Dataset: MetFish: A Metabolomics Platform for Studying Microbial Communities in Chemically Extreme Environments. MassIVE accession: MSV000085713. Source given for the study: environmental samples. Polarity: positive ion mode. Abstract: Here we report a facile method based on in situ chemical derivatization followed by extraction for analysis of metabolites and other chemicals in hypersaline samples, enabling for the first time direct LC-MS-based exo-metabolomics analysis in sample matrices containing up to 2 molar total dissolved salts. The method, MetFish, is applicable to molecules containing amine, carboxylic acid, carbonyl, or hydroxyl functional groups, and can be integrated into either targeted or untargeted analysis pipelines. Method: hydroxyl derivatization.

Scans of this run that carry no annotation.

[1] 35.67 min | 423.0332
mid (4-15%): 256.1371 222.0589 224.0699
top (above 50% of base peak): 223.0665

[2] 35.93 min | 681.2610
low (below 4%): 59.9910 149.0796
mid (4-15%): 172.1159 178.0329 57.0707
high (15-50%): 116.0531
top (above 50% of base peak): 148.0761

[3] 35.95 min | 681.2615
low (below 4%): 59.9912 149.0800
mid (4-15%): 172.1159 178.0326 57.0708
high (15-50%): 116.0534
top (above 50% of base peak): 148.0761

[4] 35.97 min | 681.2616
low (below 4%): 59.9912
mid (4-15%): 172.1159 178.0326 57.0708 149.0795
high (15-50%): 116.0534
top (above 50% of base peak): 148.0761

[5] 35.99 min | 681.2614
low (below 4%): 149.0796
mid (4-15%): 172.1159 178.0326 57.0708 59.9911
high (15-50%): 116.0535
top (above 50% of base peak): 148.0761

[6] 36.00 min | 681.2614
low (below 4%): 149.0797 59.9911
mid (4-15%): 172.1159 178.0326 57.0708
high (15-50%): 116.0535
top (above 50% of base peak): 148.0761

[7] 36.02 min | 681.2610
low (below 4%): 59.9912
mid (4-15%): 178.0329 57.0708
high (15-50%): 116.0535 172.1159
top (above 50% of base peak): 148.0761

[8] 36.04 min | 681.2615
mid (4-15%): 172.1160 178.0326 57.0708 59.9911 149.0795
high (15-50%): 116.0535
top (above 50% of base peak): 148.0761

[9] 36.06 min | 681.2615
low (below 4%): 59.9912 149.0798
mid (4-15%): 172.1159 178.0326 57.0708
high (15-50%): 116.0535
top (above 50% of base peak): 148.0761

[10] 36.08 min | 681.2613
low (below 4%): 59.9912 149.0798
mid (4-15%): 172.1160 178.0328 57.0708
high (15-50%): 116.0535
top (above 50% of base peak): 148.0762

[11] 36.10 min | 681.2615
low (below 4%): 59.9912 149.0796 204.0883
mid (4-15%): 172.1160 178.0324 57.0708
high (15-50%): 116.0535
top (above 50% of base peak): 148.0762

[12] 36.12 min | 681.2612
low (below 4%): 149.0802 59.9911 204.0881
mid (4-15%): 178.0326 57.0707
high (15-50%): 116.0534 172.1158
top (above 50% of base peak): 148.0761

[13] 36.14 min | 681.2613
low (below 4%): 149.0797
mid (4-15%): 172.1159 178.0327 57.0708 59.9912
high (15-50%): 116.0534
top (above 50% of base peak): 148.0761

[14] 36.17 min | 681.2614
low (below 4%): 59.9911 149.0792
mid (4-15%): 172.1157 178.0324 57.0707
high (15-50%): 116.0533
top (above 50% of base peak): 148.0760

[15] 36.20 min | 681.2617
low (below 4%): 149.0796
mid (4-15%): 178.0323 57.0708 59.9911
high (15-50%): 172.1158 116.0535
top (above 50% of base peak): 148.0761

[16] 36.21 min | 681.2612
low (below 4%): 149.0796
mid (4-15%): 172.1159 178.0328 57.0708 59.9911
high (15-50%): 116.0534
top (above 50% of base peak): 148.0761

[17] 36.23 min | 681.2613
mid (4-15%): 178.0326 57.0709 59.9911 149.0799
high (15-50%): 116.0534 172.1159
top (above 50% of base peak): 148.0761

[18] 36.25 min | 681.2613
low (below 4%): 149.0794
mid (4-15%): 172.1160 178.0327 57.0708 59.9912
high (15-50%): 116.0535
top (above 50% of base peak): 148.0762

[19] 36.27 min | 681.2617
low (below 4%): 149.0797
mid (4-15%): 172.1159 178.0325 57.0708 59.9911
high (15-50%): 116.0534
top (above 50% of base peak): 148.0761

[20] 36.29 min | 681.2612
low (below 4%): 149.0796
mid (4-15%): 172.1159 178.0326 57.0708 59.9911
high (15-50%): 116.0534
top (above 50% of base peak): 148.0761

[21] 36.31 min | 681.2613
low (below 4%): 59.9911 149.0794
mid (4-15%): 172.1161 178.0325 57.0709
high (15-50%): 116.0534
top (above 50% of base peak): 148.0761

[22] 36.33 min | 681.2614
low (below 4%): 59.9910 149.0790
mid (4-15%): 172.1160 178.0328 57.0708
high (15-50%): 116.0534
top (above 50% of base peak): 148.0761

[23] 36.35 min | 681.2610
low (below 4%): 59.9911
mid (4-15%): 172.1162 178.0324 57.0707
high (15-50%): 116.0535
top (above 50% of base peak): 148.0761

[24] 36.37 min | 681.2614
low (below 4%): 59.9912 149.0799
mid (4-15%): 172.1160 178.0327 57.0708
high (15-50%): 116.0535
top (above 50% of base peak): 148.0761

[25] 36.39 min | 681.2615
low (below 4%): 59.9911 149.0797
mid (4-15%): 172.1160 178.0327 57.0708
high (15-50%): 116.0535
top (above 50% of base peak): 148.0762

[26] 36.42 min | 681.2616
low (below 4%): 59.9910 149.0793
mid (4-15%): 172.1159 178.0327 57.0707
high (15-50%): 116.0534
top (above 50% of base peak): 148.0761

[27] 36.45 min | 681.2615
low (below 4%): 149.0796 59.9911
mid (4-15%): 172.1159 178.0325 57.0708
high (15-50%): 116.0534
top (above 50% of base peak): 148.0761

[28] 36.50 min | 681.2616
mid (4-15%): 172.1159 178.0326 57.0708 59.9911 149.0789
high (15-50%): 116.0536
top (above 50% of base peak): 148.0761

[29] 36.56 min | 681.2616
low (below 4%): 204.0895 533.9484
mid (4-15%): 178.0326 57.0708
high (15-50%): 116.0536 172.1156
top (above 50% of base peak): 148.0761

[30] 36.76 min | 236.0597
low (below 4%): 71.1034 135.9827 94.0955
mid (4-15%): 193.1013 166.0868 194.1055 173.1190
high (15-50%): 57.0708 59.9912
top (above 50% of base peak): 116.0534 172.1160

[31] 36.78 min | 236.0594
low (below 4%): 173.1186
mid (4-15%): 193.1016 236.0559 166.0865
high (15-50%): 57.0708 59.9911
top (above 50% of base peak): 116.0535 172.1160

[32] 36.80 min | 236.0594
low (below 4%): 173.1192 221.0493
mid (4-15%): 236.0596 193.1009 166.0863
high (15-50%): 57.0708 59.9912
top (above 50% of base peak): 116.0535 172.1159

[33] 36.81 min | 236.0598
low (below 4%): 173.1188 117.0567 221.0509
mid (4-15%): 166.0867 236.0601 193.1012
high (15-50%): 57.0708 59.9911
top (above 50% of base peak): 116.0534 172.1159

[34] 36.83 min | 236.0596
low (below 4%): 173.1189
mid (4-15%): 236.0561 166.0864 193.1015
high (15-50%): 57.0708 59.9912
top (above 50% of base peak): 116.0535 172.1160

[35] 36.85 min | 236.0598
mid (4-15%): 236.0558 166.0865 193.1015 173.1194
high (15-50%): 57.0708 59.9912
top (above 50% of base peak): 116.0535 172.1160

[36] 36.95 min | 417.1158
low (below 4%): 149.0797 173.1191
mid (4-15%): 57.0708 59.9911
high (15-50%): 116.0534 236.0602
top (above 50% of base peak): 148.0761 172.1159

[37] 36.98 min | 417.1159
low (below 4%): 173.1191
mid (4-15%): 57.0709
high (15-50%): 236.0602 116.0534
top (above 50% of base peak): 148.0761 172.1159

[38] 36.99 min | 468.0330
low (below 4%): 258.0031 221.9333 236.9728 257.7818 69.9326 120.9610 269.1154
mid (4-15%): 256.9974 317.0227 285.0511
high (15-50%): 148.0760 302.0524 136.0763
top (above 50% of base peak): 301.0470

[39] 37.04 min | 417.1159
low (below 4%): 173.1193
mid (4-15%): 57.0708 149.0795 59.9912
high (15-50%): 116.0534 236.0602
top (above 50% of base peak): 148.0761 172.1159

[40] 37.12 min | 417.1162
low (below 4%): 173.1200
mid (4-15%): 57.0708 59.9911
high (15-50%): 236.0601 116.0534
top (above 50% of base peak): 148.0761 172.1159

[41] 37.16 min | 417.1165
low (below 4%): 149.0795 59.9911 173.1188
mid (4-15%): 57.0707
high (15-50%): 236.0603 116.0535
top (above 50% of base peak): 148.0762 172.1160

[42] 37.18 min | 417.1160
low (below 4%): 149.0808 173.1204 161.7982 342.1082
mid (4-15%): 57.0708
high (15-50%): 116.0536 236.0604
top (above 50% of base peak): 148.0761 172.1160

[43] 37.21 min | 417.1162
low (below 4%): 173.1192 149.0791
mid (4-15%): 57.0707 59.9911
high (15-50%): 236.0602 116.0534
top (above 50% of base peak): 148.0761 172.1160

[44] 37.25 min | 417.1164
low (below 4%): 149.0795 173.1189
mid (4-15%): 57.0707 59.9912
high (15-50%): 236.0602 116.0534
top (above 50% of base peak): 148.0761 172.1159

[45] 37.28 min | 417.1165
low (below 4%): 59.9910
mid (4-15%): 57.0709
high (15-50%): 236.0602 116.0535
top (above 50% of base peak): 148.0761 172.1160

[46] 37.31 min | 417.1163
low (below 4%): 173.1188
mid (4-15%): 57.0708
high (15-50%): 236.0603 116.0533
top (above 50% of base peak): 148.0762 172.1159

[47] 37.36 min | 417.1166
low (below 4%): 59.9911 149.0796
mid (4-15%): 57.0707
high (15-50%): 116.0534 236.0601
top (above 50% of base peak): 148.0761 172.1160

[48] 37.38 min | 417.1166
low (below 4%): 149.0793 173.1187 59.9910
mid (4-15%): 57.0706
high (15-50%): 236.0601 116.0534
top (above 50% of base peak): 148.0761 172.1159

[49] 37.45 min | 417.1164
low (below 4%): 149.0798 59.9911 149.8323 87.0566 378.7977
mid (4-15%): 57.0709
high (15-50%): 236.0600 116.0534
top (above 50% of base peak): 148.0762 172.1160

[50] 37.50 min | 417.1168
low (below 4%): 149.0793 173.1189
mid (4-15%): 57.0708 59.9911
high (15-50%): 236.0599 116.0535
top (above 50% of base peak): 148.0762 172.1160

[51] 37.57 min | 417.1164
low (below 4%): 304.2434 173.1192 83.8853 216.0708 355.3187 406.8867 80.8865
mid (4-15%): 57.0709
high (15-50%): 236.0605 116.0532
top (above 50% of base peak): 148.0761 172.1161

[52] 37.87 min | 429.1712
low (below 4%): 173.1196 128.1438 55.0551 117.0573
mid (4-15%): 224.0744 89.0426 236.0600 209.0513
high (15-50%): 57.0708 204.0881 59.9911
top (above 50% of base peak): 116.0534 172.1159

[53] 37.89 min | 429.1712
low (below 4%): 128.1437 130.0689 205.0907 117.0569
mid (4-15%): 89.0427 224.0747 209.0514 236.0604 173.1195 55.0552
high (15-50%): 57.0708 204.0881 59.9911
top (above 50% of base peak): 116.0535 172.1159

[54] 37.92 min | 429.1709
low (below 4%): 173.1199 128.1437 55.0552 130.0686
mid (4-15%): 224.0745 89.0426 236.0597 209.0512
high (15-50%): 57.0708 204.0882 59.9912
top (above 50% of base peak): 116.0535 172.1160

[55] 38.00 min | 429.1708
low (below 4%): 128.1438 55.0551 130.0695
mid (4-15%): 224.0749 89.0429 236.0597 209.0508 173.1194
high (15-50%): 57.0708 204.0882 59.9912
top (above 50% of base peak): 116.0535 172.1159

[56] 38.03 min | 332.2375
low (below 4%): 98.9849 172.1154
mid (4-15%): 165.9786 91.0552
high (15-50%): 119.0862
top (above 50% of base peak): 166.9862

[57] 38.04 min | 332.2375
low (below 4%): 116.0532 204.0896 197.9511 196.8691 53.9354 158.2065 126.0214 173.1329 143.9182 322.0212
mid (4-15%): 172.1160 165.9781 91.0547
top (above 50% of base peak): 166.9862 119.0860

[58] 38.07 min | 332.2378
mid (4-15%): 172.1156 105.9853 76.0369
high (15-50%): 119.0862
top (above 50% of base peak): 166.9862

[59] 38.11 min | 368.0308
mid (4-15%): 188.0537 204.0876
high (15-50%): 172.1160 202.0691 203.0768 59.9912 228.1422
top (above 50% of base peak): 116.0535 57.0708

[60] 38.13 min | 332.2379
low (below 4%): 95.0861 197.9503 120.0896 165.9788 80.9410 289.7386
mid (4-15%): 172.1156 116.0536 91.0550 204.0898 57.0708
high (15-50%): 119.0862
top (above 50% of base peak): 166.9864

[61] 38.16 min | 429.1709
low (below 4%): 128.1442 55.0551 173.1189 117.0569 130.0692
mid (4-15%): 89.0428 224.0744 236.0603 209.0515
high (15-50%): 57.0708 204.0882 59.9911
top (above 50% of base peak): 116.0535 172.1160

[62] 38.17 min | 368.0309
low (below 4%): 117.0567
mid (4-15%): 204.0886 188.0531
high (15-50%): 172.1160 59.9912 202.0687 203.0770 228.1425
top (above 50% of base peak): 116.0535 57.0708

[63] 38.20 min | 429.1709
low (below 4%): 55.0552 128.1439 130.0689 205.0908
mid (4-15%): 224.0746 236.0603 89.0427 209.0511 173.1197
high (15-50%): 57.0708 204.0882 59.9912
top (above 50% of base peak): 116.0535 172.1159

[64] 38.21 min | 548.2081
low (below 4%): 179.0406 178.0324
mid (4-15%): 57.0708 59.9911 149.0796 151.0454
high (15-50%): 116.0535 172.1159 183.0354
top (above 50% of base peak): 148.0761

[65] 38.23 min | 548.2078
low (below 4%): 149.0792 178.0324 151.0454
mid (4-15%): 183.0354 59.9911 179.0403
high (15-50%): 116.0533 172.1158 57.0708
top (above 50% of base peak): 148.0761

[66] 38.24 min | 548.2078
low (below 4%): 151.0453 173.1194 178.0327
mid (4-15%): 57.0708 59.9911 149.0795 179.0404
high (15-50%): 172.1159 116.0535 183.0355
top (above 50% of base peak): 148.0761

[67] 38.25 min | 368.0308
low (below 4%): 188.0535 292.0857
mid (4-15%): 204.0889
high (15-50%): 59.9911 228.1424 202.0692 203.0770
top (above 50% of base peak): 116.0534 57.0708 172.1158

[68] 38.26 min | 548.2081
low (below 4%): 179.0407 149.0794
mid (4-15%): 183.0359 57.0708 59.9911
high (15-50%): 172.1160 116.0534
top (above 50% of base peak): 148.0761

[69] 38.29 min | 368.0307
low (below 4%): 188.0529 204.0877 130.1598 117.0573
mid (4-15%): 228.1422
high (15-50%): 172.1159 59.9912 202.0692 203.0766
top (above 50% of base peak): 116.0534 57.0708

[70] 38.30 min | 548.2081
mid (4-15%): 183.0355 57.0709 59.9911 149.0793 151.0458 179.0406
high (15-50%): 172.1159 116.0534
top (above 50% of base peak): 148.0761

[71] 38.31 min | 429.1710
low (below 4%): 128.1436 130.0685 117.0569
mid (4-15%): 236.0607 224.0749 89.0426 209.0503 173.1186
high (15-50%): 57.0708 204.0881 59.9911
top (above 50% of base peak): 116.0534 172.1159

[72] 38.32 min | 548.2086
mid (4-15%): 183.0355 57.0708 59.9912 179.0401 151.0455 149.0794
high (15-50%): 172.1160 116.0535
top (above 50% of base peak): 148.0762

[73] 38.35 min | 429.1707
low (below 4%): 128.1440 55.0551 117.0569 130.0689
mid (4-15%): 89.0426 224.0752 236.0600 209.0514 173.1191
high (15-50%): 57.0708 204.0881 59.9911
top (above 50% of base peak): 116.0534 172.1159

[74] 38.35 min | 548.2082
low (below 4%): 151.0456 178.0324
mid (4-15%): 183.0356 57.0708 149.0794 59.9913 179.0400
high (15-50%): 172.1160 116.0535
top (above 50% of base peak): 148.0762
